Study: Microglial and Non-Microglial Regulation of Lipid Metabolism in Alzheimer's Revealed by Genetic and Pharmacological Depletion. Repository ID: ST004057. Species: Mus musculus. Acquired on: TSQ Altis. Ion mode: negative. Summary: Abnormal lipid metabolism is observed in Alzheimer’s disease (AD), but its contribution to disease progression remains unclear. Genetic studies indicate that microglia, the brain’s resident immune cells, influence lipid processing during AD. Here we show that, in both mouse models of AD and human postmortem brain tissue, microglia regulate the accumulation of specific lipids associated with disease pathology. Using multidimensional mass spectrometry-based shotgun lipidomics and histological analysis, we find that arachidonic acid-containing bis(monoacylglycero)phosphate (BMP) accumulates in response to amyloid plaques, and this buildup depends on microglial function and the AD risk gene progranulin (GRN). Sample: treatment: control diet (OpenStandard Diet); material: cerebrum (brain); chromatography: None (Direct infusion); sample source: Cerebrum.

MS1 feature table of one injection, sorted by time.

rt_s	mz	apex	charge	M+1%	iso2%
7	842.3	2.0e4	-	-	-
7	752.3	1.7e4	-	-	-
7	920.0	1.5e4	-	-	-
7	935.8	1.4e4	-	-	-
7	743.7	1.1e4	-	-	-
7	665.5	1.1e4	-	-	-
7	705.1	1.0e4	-	-	-
7	653.1	1.0e4	-	-	-
7	530.2	8.4e3	-	-	-
8	883.2	2.7e4	-	-	-
8	788.3	2.2e4	-	-	-
8	818.8	1.7e4	-	-	-
8	700.0	1.5e4	-	-	-
8	696.7	1.4e4	-	-	-
8	736.0	1.4e4	-	-	-
9	971.6	2.4e4	-	-	-
9	927.5	2.4e4	-	-	-
9	821.4	2.1e4	-	-	-
9	659.1	2.0e4	-	-	-
9	771.1	2.0e4	-	-	-
9	882.1	1.9e4	-	-	-
9	909.1	1.8e4	-	-	-
9	870.7	1.7e4	-	-	-
9	945.0	1.7e4	-	-	-
9	876.1	1.2e4	-	-	-
9	734.2	1.1e4	-	-	-
9	620.7	1.1e4	-	-	-
9	642.0	1.0e4	-	-	-
9	984.2	9.2e3	-	-	-
9	858.0	9.0e3	-	-	-
9	590.1	4.7e3	-	-	-
10	963.8	3.3e4	-	-	-
10	888.4	3.0e4	-	-	-
10	922.2	2.3e4	-	-	-
10	761.0	2.0e4	-	-	-
10	776.0	1.8e4	-	-	-
10	909.5	1.7e4	-	-	-
10	627.1	1.5e4	-	-	-
10	751.9	1.4e4	-	-	-
10	604.1	1.4e4	-	-	-
10	866.1	1.2e4	-	-	-
11	720.1	2.3e4	-	-	-
11	764.0	2.0e4	-	-	-
11	975.3	1.8e4	-	-	-
11	614.6	1.6e4	-	-	-
11	702.2	1.4e4	-	-	-
12	934.3	2.3e4	-	-	-
12	693.1	2.3e4	-	-	-
12	683.2	2.2e4	-	-	-
12	855.9	2.0e4	-	-	-
12	751.2	1.7e4	-	-	-
12	757.0	1.4e4	-	-	-
12	814.3	1.4e4	-	-	-
13	949.5	3.4e4	-	-	-
13	900.4	2.3e4	-	-	-
13	616.2	2.3e4	-	-	-
13	667.2	1.9e4	-	-	-
13	681.9	1.5e4	-	-	-
13	926.0	1.2e4	-	-	-
13	691.9	8.2e3	-	-	-
14	953.2	1.9e4	-	-	-
14	624.3	1.3e4	-	-	-
14	606.2	1.1e4	-	-	-
14	574.1	7.8e3	-	-	-
15	884.6	6.2e4	-	-	-
15	768.4	3.8e4	-	-	-
15	850.6	3.6e4	-	-	-
15	729.8	3.0e4	-	-	-
15	602.6	2.7e4	-	-	-
15	920.3	2.7e4	-	-	-
15	652.2	2.5e4	-	-	-
15	787.0	2.3e4	-	-	-
15	740.1	2.1e4	-	-	-
15	583.7	1.2e4	-	-	-
16	814.6	5.0e4	-	-	-
16	647.3	4.1e4	-	-	-
16	639.2	3.7e4	-	-	-
16	781.3	3.6e4	-	-	-
16	918.6	3.4e4	-	-	-
16	717.0	3.0e4	-	-	-
16	873.4	2.8e4	-	-	-
16	948.4	2.4e4	-	-	-
16	872.3	2.2e4	-	-	-
16	754.2	2.2e4	-	-	-
16	925.0	1.8e4	-	-	-
16	947.4	1.8e4	-	-	-
16	707.8	1.8e4	-	-	-
17	831.3	4.0e4	-	-	-
17	816.9	3.6e4	-	-	-
17	832.1	3.5e4	-	-	-
17	581.1	3.3e4	-	-	-
17	637.4	3.2e4	-	-	-
17	908.1	3.2e4	-	-	-
17	847.6	3.2e4	-	-	-
17	903.6	3.2e4	-	-	-
17	737.5	2.9e4	-	-	-
17	506.2	2.7e4	-	-	-
17	797.8	2.4e4	-	-	-
17	967.0	2.4e4	-	-	-
17	996.9	2.3e4	-	-	-
17	959.7	2.0e4	-	-	-
17	583.1	1.9e4	-	-	-
17	932.5	1.9e4	1	94	-
17	951.7	1.8e4	-	-	-
18	545.4	4.5e4	-	-	-
18	653.3	4.1e4	1	57	-
18	620.3	3.9e4	-	-	-
18	922.6	3.8e4	-	-	-
18	952.4	3.8e4	-	-	-
18	740.9	3.7e4	-	-	-
18	704.9	3.7e4	-	-	-
18	993.4	3.5e4	-	-	-
18	921.5	3.5e4	-	-	-
18	807.4	3.3e4	-	-	-
18	969.7	3.2e4	1	88	-
18	938.3	3.0e4	-	-	-
18	964.7	3.0e4	-	-	-
18	636.2	2.9e4	-	-	-
18	708.2	2.4e4	-	-	-
18	821.8	2.4e4	-	-	-
18	555.7	2.4e4	-	-	-
18	803.3	2.3e4	-	-	-
18	992.3	1.9e4	-	-	-
18	538.1	1.9e4	-	-	-
18	501.9	1.8e4	-	-	-
18	622.6	1.8e4	-	-	-
18	601.9	1.3e4	-	-	-
19	863.5	5.7e4	-	-	-
19	551.2	5.6e4	-	-	-
19	797.4	5.2e4	-	-	-
19	755.4	4.5e4	-	-	-
19	988.5	3.7e4	-	-	-
19	731.4	3.4e4	-	-	-
19	614.3	3.4e4	-	-	-
19	976.6	3.3e4	-	-	-
19	562.3	3.3e4	-	-	-
19	698.4	3.3e4	-	-	-
19	869.5	3.3e4	-	-	-
19	628.5	3.2e4	-	-	-
19	940.5	3.1e4	-	-	-
19	983.0	2.7e4	-	-	-
19	875.6	2.7e4	-	-	-
19	948.8	2.6e4	-	-	-
19	996.4	2.4e4	-	-	-
19	666.3	2.2e4	-	-	-
20	812.5	5.1e4	-	-	-
20	815.9	5.0e4	-	-	-
20	947.1	3.9e4	-	-	-
20	611.3	3.5e4	-	-	-
20	713.4	3.4e4	-	-	-
20	929.7	3.3e4	-	-	-
20	572.3	3.1e4	-	-	-
20	725.8	3.0e4	-	-	-
20	638.7	2.7e4	-	-	-
20	973.3	2.3e4	-	-	-
20	919.9	1.7e4	-	-	-
21	998.5	4.3e4	-	-	-
21	968.5	4.1e4	-	-	-
21	846.3	4.0e4	-	-	-
21	644.4	3.8e4	-	-	-
21	855.4	3.6e4	-	-	-
21	974.2	3.3e4	1	89	-
21	573.4	3.3e4	-	-	-
21	919.5	3.1e4	-	-	-
21	579.4	3.0e4	-	-	-
21	954.5	2.8e4	-	-	-
21	963.9	2.8e4	-	-	-
21	917.0	2.4e4	-	-	-
21	608.1	1.6e4	-	-	-
22	671.4	3.7e4	-	-	-
22	681.3	3.6e4	-	-	-
22	923.5	3.4e4	-	-	-
22	503.4	3.3e4	-	-	-
22	831.7	3.2e4	-	-	-
22	815.3	3.1e4	-	-	-
22	985.0	2.9e4	-	-	-
22	898.7	2.4e4	-	-	-
22	567.9	1.8e4	-	-	-
23	864.9	5.0e4	-	-	-
23	813.2	4.9e4	-	-	-
23	593.4	4.0e4	-	-	-
23	704.4	3.9e4	-	-	-
23	712.5	3.4e4	-	-	-
23	638.3	3.2e4	-	-	-
23	853.3	2.9e4	1	84	-
23	947.8	2.7e4	-	-	-
23	652.5	2.7e4	-	-	-
23	951.9	2.6e4	-	-	-
23	958.3	2.4e4	-	-	-
23	939.5	2.3e4	-	-	-
24	895.0	4.3e4	-	-	-
24	967.3	4.3e4	-	-	-
24	556.4	4.1e4	-	-	-
24	760.1	3.7e4	-	-	-
24	667.5	3.6e4	-	-	-
24	801.8	3.6e4	-	-	-
24	870.5	3.5e4	-	-	-
24	896.5	3.4e4	-	-	-
24	648.3	3.3e4	-	-	-
24	873.3	3.3e4	-	-	-
24	853.6	3.1e4	1	78	-
24	982.5	2.6e4	-	-	-
24	650.0	2.3e4	-	-	-
25	977.5	4.5e4	-	-	-
25	860.2	4.4e4	-	-	-
25	738.2	4.3e4	-	-	-
25	658.5	3.4e4	-	-	-
25	932.1	3.3e4	1	88	-
25	653.7	3.2e4	-	-	-
25	580.4	2.9e4	-	-	-
25	927.4	2.5e4	-	-	-
25	630.0	1.9e4	-	-	-
25	656.8	1.4e4	-	-	-
26	783.8	4.2e4	-	-	-
26	503.2	4.1e4	-	-	-
26	920.9	4.0e4	-	-	-
26	893.3	3.7e4	-	-	-
26	709.4	3.7e4	-	-	-
26	867.6	3.5e4	-	-	-
26	602.4	3.5e4	-	-	-
26	689.6	3.5e4	-	-	-
26	941.4	3.1e4	-	-	-
26	741.6	2.9e4	-	-	-
26	994.7	2.8e4	-	-	-
26	666.5	2.7e4	-	-	-
26	973.8	2.2e4	-	-	-
27	802.7	3.7e4	-	-	-
27	974.6	3.6e4	-	-	-
27	530.2	3.6e4	-	-	-
27	618.4	3.5e4	-	-	-
27	511.3	3.3e4	-	-	-
27	645.2	3.3e4	-	-	-
27	979.4	3.1e4	-	-	-
27	852.3	3.0e4	-	-	-
27	698.8	2.6e4	-	-	-
27	937.2	2.4e4	-	-	-
27	711.9	2.3e4	-	-	-
27	954.0	1.8e4	-	-	-
28	551.5	6.9e4	-	-	-
28	787.7	5.3e4	-	-	-
28	942.9	4.0e4	-	-	-
28	691.3	3.8e4	-	-	-
28	683.4	3.6e4	-	-	-
28	829.2	3.1e4	-	-	-
28	662.1	2.4e4	-	-	-
28	981.8	1.5e4	-	-	-
28	624.1	1.3e4	-	-	-
29	966.4	4.8e4	-	-	-
29	787.4	4.8e4	-	-	-
29	940.8	3.2e4	-	-	-
29	612.3	2.9e4	-	-	-
29	959.2	1.5e4	-	-	-
30	619.3	5.1e4	-	-	-
30	839.5	5.0e4	-	-	-
30	949.8	3.8e4	-	-	-
30	914.2	3.8e4	-	-	-
30	650.4	2.5e4	-	-	-
30	870.9	2.5e4	-	-	-
31	625.3	3.9e4	-	-	-
31	732.8	3.6e4	1	43	-
31	984.5	3.4e4	1	94	-
31	967.8	3.1e4	-	-	-
31	539.5	3.1e4	-	-	-
31	856.7	2.7e4	-	-	-
31	606.8	2.4e4	-	-	-
32	771.5	4.5e4	-	-	-
32	625.6	3.4e4	-	-	-
32	622.4	2.9e4	-	-	-
32	707.6	2.8e4	-	-	-
33	904.7	4.5e4	-	-	-
33	943.9	3.9e4	-	-	-
33	731.9	3.7e4	-	-	-
33	933.6	2.8e4	-	-	-
33	652.2	2.6e4	-	-	-
33	522.5	2.5e4	-	-	-
33	855.1	2.4e4	-	-	-
34	894.6	4.8e4	-	-	-
34	982.9	4.0e4	-	-	-
34	647.8	4.0e4	-	-	-
34	953.6	3.4e4	-	-	-
34	991.4	3.0e4	-	-	-
34	974.2	1.9e4	-	-	-
35	811.2	5.6e4	-	-	-
35	906.4	5.1e4	-	-	-
35	910.1	3.6e4	-	-	-
35	987.7	3.1e4	-	-	-
35	631.3	2.8e4	-	-	-
35	548.1	2.7e4	-	-	-
35	962.7	2.3e4	-	-	-
36	890.7	8.5e4	-	-	-
36	782.5	5.0e4	-	-	-
36	802.6	3.4e4	-	-	-
36	655.4	2.9e4	-	-	-
36	938.7	2.5e4	-	-	-
36	628.7	1.7e4	-	-	-
37	896.5	3.4e4	-	-	-
37	948.0	3.1e4	-	-	-
38	921.0	4.3e4	-	-	-
38	680.4	3.4e4	-	-	-
38	671.3	3.0e4	-	-	-
38	636.4	2.9e4	-	-	-
39	873.7	3.7e4	-	-	-
39	643.7	2.6e4	-	-	-
